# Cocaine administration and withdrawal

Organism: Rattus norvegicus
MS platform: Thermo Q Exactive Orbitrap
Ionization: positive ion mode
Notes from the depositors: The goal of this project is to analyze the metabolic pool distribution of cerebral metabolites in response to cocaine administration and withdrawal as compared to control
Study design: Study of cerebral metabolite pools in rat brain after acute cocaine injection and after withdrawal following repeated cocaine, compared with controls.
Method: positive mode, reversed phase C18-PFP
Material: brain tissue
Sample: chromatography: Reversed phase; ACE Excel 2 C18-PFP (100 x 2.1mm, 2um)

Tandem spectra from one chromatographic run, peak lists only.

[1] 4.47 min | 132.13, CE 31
mz,intensity
86.12,100

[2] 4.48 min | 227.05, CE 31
mz,intensity
134.17,100
133.17,80
208.04,74
209.10,73
162.14,49
175.12,25
161.16,24
174.08,12
166.15,12
190.07,8
119.10,6
120.13,6
167.09,5
195.09,5
163.24,4
135.21,4
165.24,4
193.21,4
191.20,3
181.15,3
180.11,3
178.10,3

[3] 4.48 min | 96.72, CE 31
mz,intensity
55.17,100
69.17,82
79.11,76
96.99,8
67.20,8
81.12,4

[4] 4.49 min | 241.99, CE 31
mz,intensity
225.07,100

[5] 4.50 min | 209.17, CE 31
mz,intensity
134.12,100
135.11,25
133.24,15

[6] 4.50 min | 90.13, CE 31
mz,intensity
72.05,100
62.04,77
61.02,31
90.08,2

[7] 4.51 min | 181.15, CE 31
mz,intensity
134.13,100
133.07,65
148.97,29
135.11,27
163.10,6
161.98,4
136.16,2
161.00,2

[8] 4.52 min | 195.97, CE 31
mz,intensity
163.97,100
151.14,15
163.18,12
178.07,11
177.10,7
167.06,6
150.15,3
179.12,3

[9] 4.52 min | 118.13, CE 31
mz,intensity
72.11,100

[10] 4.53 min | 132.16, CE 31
mz,intensity
86.13,100

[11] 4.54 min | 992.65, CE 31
mz,intensity
979.43,100
964.36,64
786.57,57
951.82,50
906.05,44
941.02,42
850.02,42
888.22,40
819.34,37
975.78,37
948.57,36
974.21,32
639.28,31
590.58,31
827.92,30
588.38,29
967.45,27
971.03,26
972.92,25
907.62,24
982.66,23
906.68,22

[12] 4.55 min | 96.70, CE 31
mz,intensity
55.16,100
69.13,99
79.05,40
67.10,11

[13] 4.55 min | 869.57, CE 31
mz,intensity
851.15,100
825.39,89
853.75,79
852.58,75
856.15,72
849.96,63
642.07,48
840.26,47
833.33,44
854.69,42
787.85,41
673.24,39
729.39,38
781.94,36
834.06,34
693.92,30
731.50,27
800.55,26
798.63,26
601.45,24
847.72,23
748.64,23

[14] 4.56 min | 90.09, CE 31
mz,intensity
72.09,100
61.48,83
62.17,51
73.11,10
90.02,5
57.07,5
58.20,3

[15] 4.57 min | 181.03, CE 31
mz,intensity
134.13,100
133.16,67
148.95,35
135.11,24
163.11,7
162.07,5
132.19,4

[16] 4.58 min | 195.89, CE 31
mz,intensity
163.97,100
163.12,14
178.06,11
151.09,10
177.09,7
167.16,6
179.15,3
149.09,2

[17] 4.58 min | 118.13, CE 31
mz,intensity
72.13,100

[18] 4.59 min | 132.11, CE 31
mz,intensity
86.11,100

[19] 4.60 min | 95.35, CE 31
mz,intensity
67.19,100
63.09,26
95.10,23
68.25,22
77.98,10

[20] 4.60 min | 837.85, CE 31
mz,intensity
793.41,100
819.52,95
820.34,90
744.45,81
807.81,81
818.57,56
821.51,45
625.40,42
816.56,39
688.26,39
723.57,39
809.60,33
792.46,33
563.58,32
685.73,32
770.03,30
573.41,29
698.42,25
754.19,25
779.08,24
394.40,23
571.48,23

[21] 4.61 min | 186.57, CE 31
mz,intensity
169.04,100
167.96,50
113.11,48
155.08,44
153.93,43
130.96,32
170.06,22
140.29,19
111.05,16
123.17,15
159.19,14
158.11,13
143.10,12
139.26,11
151.13,11
126.12,8
141.16,8
110.20,7
112.17,5
157.08,5
127.13,5
95.05,4

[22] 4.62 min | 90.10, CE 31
mz,intensity
72.12,100
62.09,65
61.38,46
90.12,7
57.16,3
60.00,3
59.15,2

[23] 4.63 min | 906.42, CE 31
mz,intensity
888.56,100
889.35,30
882.68,30
877.55,27
818.89,20
896.50,20
886.04,17
887.49,16
759.43,15
700.37,14
600.29,12
534.47,11
595.50,11
864.19,11
890.43,10
692.61,10
735.52,10
807.46,10
615.22,10
796.48,9
883.53,9
685.37,9

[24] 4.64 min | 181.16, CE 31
mz,intensity
134.14,100
133.17,62
135.10,27
148.98,14
163.09,7
132.20,4
162.00,4
136.10,2
161.04,2

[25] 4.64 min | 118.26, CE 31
mz,intensity
72.12,100

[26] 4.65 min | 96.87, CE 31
mz,intensity
55.15,100
69.14,96
79.20,44
67.29,4

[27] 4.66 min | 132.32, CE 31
mz,intensity
86.12,100

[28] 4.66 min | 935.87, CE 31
mz,intensity
918.48,100
917.45,71
916.35,65
906.77,40
707.03,32
870.52,30
925.64,26
892.70,25
890.37,20
804.39,20
908.52,18
919.68,18
926.36,18
837.50,17
905.78,16
891.55,16
524.16,15
902.72,14
789.61,14
623.81,13
806.42,13
757.46,12

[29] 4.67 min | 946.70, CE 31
mz,intensity
929.44,100
928.47,79
927.53,64
918.72,62
881.91,52
902.54,49
890.48,36
859.85,35
901.12,35
744.77,32
800.27,32
803.69,30
875.27,30
839.09,27
644.49,25
897.16,25
903.61,24
930.37,24
853.25,24
905.63,23
910.67,23
478.20,22

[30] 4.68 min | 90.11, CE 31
mz,intensity
62.07,100
72.07,99
61.23,48
73.00,5
90.12,5
57.05,3

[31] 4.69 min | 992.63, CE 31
mz,intensity
974.60,100
973.70,66
975.69,64
973.03,60
948.42,55
968.76,54
791.68,49
963.57,47
834.76,44
485.26,42
763.01,40
983.36,39
913.15,35
815.42,34
949.45,30
931.27,29
964.50,28
957.50,27
670.36,26
862.67,26
875.82,25
720.29,25

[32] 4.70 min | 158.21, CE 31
mz,intensity
102.08,100
116.09,5
103.08,5
57.11,3
158.19,3

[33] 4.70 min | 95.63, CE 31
mz,intensity
66.91,100
68.16,49
76.99,46
78.07,16

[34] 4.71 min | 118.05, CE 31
mz,intensity
72.14,100

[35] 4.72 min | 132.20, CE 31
mz,intensity
86.09,100

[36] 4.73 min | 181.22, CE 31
mz,intensity
134.14,100
133.14,59
135.12,30
148.98,19
163.10,5
132.39,4
162.00,4
136.13,3

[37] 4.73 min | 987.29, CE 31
mz,intensity
967.80,100
968.68,67
380.27,56
856.58,52
782.56,46
858.44,45
958.63,42
969.67,39
870.33,37
915.76,35
815.33,33
921.25,31
803.51,31
922.09,28
977.96,27
733.30,23
960.02,23
914.24,23
819.56,23
871.85,22
704.39,22
699.23,21

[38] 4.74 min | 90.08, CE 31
mz,intensity
61.85,100
72.09,84
60.82,11
73.23,4
59.59,2

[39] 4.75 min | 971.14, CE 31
mz,intensity
952.59,100
951.29,38
953.48,33
897.07,32
942.56,32
954.47,22
702.49,22
487.33,21
825.31,19
904.64,18
479.26,17
961.27,16
895.52,16
834.77,15
941.47,15
927.78,15
856.69,15
532.18,15
906.40,14
922.57,14
936.37,14
807.56,13

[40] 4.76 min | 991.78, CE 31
mz,intensity
973.61,100
972.67,65
974.48,61
925.93,55
956.15,44
853.95,43
876.64,38
962.40,33
963.52,31
968.91,28
767.75,28
742.52,26
718.60,25
976.29,24
891.35,24
863.98,24
864.68,24
977.87,23
957.75,21
955.51,20
715.32,19
920.19,19

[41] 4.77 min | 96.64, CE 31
mz,intensity
55.19,100
69.09,91
79.09,51
67.31,12
80.63,7

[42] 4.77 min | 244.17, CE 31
mz,intensity
226.20,100

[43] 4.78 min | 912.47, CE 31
mz,intensity
895.64,100
893.45,97
894.45,81
880.00,57
850.89,51
888.87,48
868.29,46
782.72,42
839.32,36
818.54,35
898.61,35
855.56,32
802.46,32
899.69,31
702.37,28
883.24,27
496.52,24
869.54,23
618.54,23
736.79,23
669.22,22
901.91,22

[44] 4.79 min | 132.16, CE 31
mz,intensity
86.15,100

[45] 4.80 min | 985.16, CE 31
mz,intensity
967.60,100
966.61,72
968.51,66
965.57,58
940.16,48
949.63,40
962.87,35
884.74,34
956.72,32
558.86,30
970.65,30
913.31,29
900.36,27
926.64,26
699.91,25
928.65,25
948.36,23
961.65,23
813.00,23
957.54,22
924.47,21
753.44,21

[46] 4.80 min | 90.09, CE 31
mz,intensity
72.11,100
62.09,71
61.46,50
58.24,4
90.16,3

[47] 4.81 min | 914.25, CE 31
mz,intensity
895.83,100
886.09,60
896.64,59
894.68,51
550.12,44
885.38,42
835.10,41
897.48,40
826.94,31
694.17,30
900.89,23
721.29,23
878.12,22
843.05,21
712.41,21
874.39,20
753.43,20
869.54,18
862.02,17
698.39,16
797.48,15
796.62,15

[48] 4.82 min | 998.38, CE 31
mz,intensity
979.56,100
980.67,84
925.51,33
953.63,33
932.75,32
978.63,32
968.45,30
981.75,26
975.53,26
848.50,23
984.79,23
876.59,22
973.15,20
823.62,20
977.63,20
884.33,19
949.76,19
581.76,18
990.03,18
446.17,16
863.15,16
839.63,15

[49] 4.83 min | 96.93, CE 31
mz,intensity
55.16,100
69.15,67
79.08,39
64.96,5
97.24,4
67.21,3

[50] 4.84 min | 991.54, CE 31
mz,intensity
972.80,100
971.95,85
942.10,61
973.60,54
969.97,53
958.15,42
970.79,42
962.61,38
945.34,37
903.89,34
955.19,34
885.36,33
876.97,30
947.33,29
974.59,29
980.26,28
507.23,27
714.07,27
467.36,27
787.57,27
931.96,26
895.82,25

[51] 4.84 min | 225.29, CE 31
mz,intensity
100.09,100
143.10,7
101.14,4
83.18,3

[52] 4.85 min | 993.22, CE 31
mz,intensity
968.49,100
974.48,52
975.53,46
973.55,42
971.77,39
864.33,31
976.57,28
843.62,24
983.13,24
879.65,22
981.73,21
957.67,19
961.60,18
874.91,18
906.54,16
905.46,16
596.53,15
948.75,15
743.34,14
510.36,14
718.89,14
970.69,14

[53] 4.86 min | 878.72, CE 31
mz,intensity
866.57,100
860.15,40
857.61,36
859.04,35
721.02,33
812.88,27
861.76,25
836.73,22
779.66,20
772.26,17
587.71,16
840.24,16
849.86,16
789.60,15
854.86,14
603.11,13
827.68,12
764.19,12
867.63,12
516.03,11
865.41,11
746.35,10

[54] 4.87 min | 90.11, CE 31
mz,intensity
72.07,100
61.94,89
61.04,34
57.13,6
58.17,4
90.09,3
59.44,3

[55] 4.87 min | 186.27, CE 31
mz,intensity
71.16,100
57.08,69
85.14,52
110.11,16
167.08,16
169.16,12
168.21,10
99.10,6
112.77,5
153.15,5
157.21,4
140.16,3
111.15,3
154.04,3
72.16,2
139.05,2
149.03,2
86.29,2

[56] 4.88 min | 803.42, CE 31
mz,intensity
758.31,100
784.51,52
792.43,51
782.55,48
689.94,44
785.38,36
783.16,35
658.67,32
704.21,30
787.35,30
759.85,29
776.60,25
772.46,25
602.41,25
762.81,24
624.38,21
546.47,21
627.72,21
756.83,20
744.50,20
650.06,19
404.31,19

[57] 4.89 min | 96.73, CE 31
mz,intensity
79.09,100
69.01,98
55.19,77
67.42,13
81.08,5

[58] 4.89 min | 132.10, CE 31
mz,intensity
86.21,100

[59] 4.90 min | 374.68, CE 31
mz,intensity
342.02,100
359.75,50
343.02,7
360.78,3
328.17,3

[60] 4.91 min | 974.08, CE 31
mz,intensity
946.51,100
960.13,100
907.00,96
961.04,94
944.32,75
864.13,72
874.27,69
956.27,68
927.79,68
934.08,65
896.10,61
895.13,61
872.20,54
959.45,54
954.58,51
834.11,48
914.98,46
957.36,44
955.39,41
924.54,35
819.92,34
928.42,34
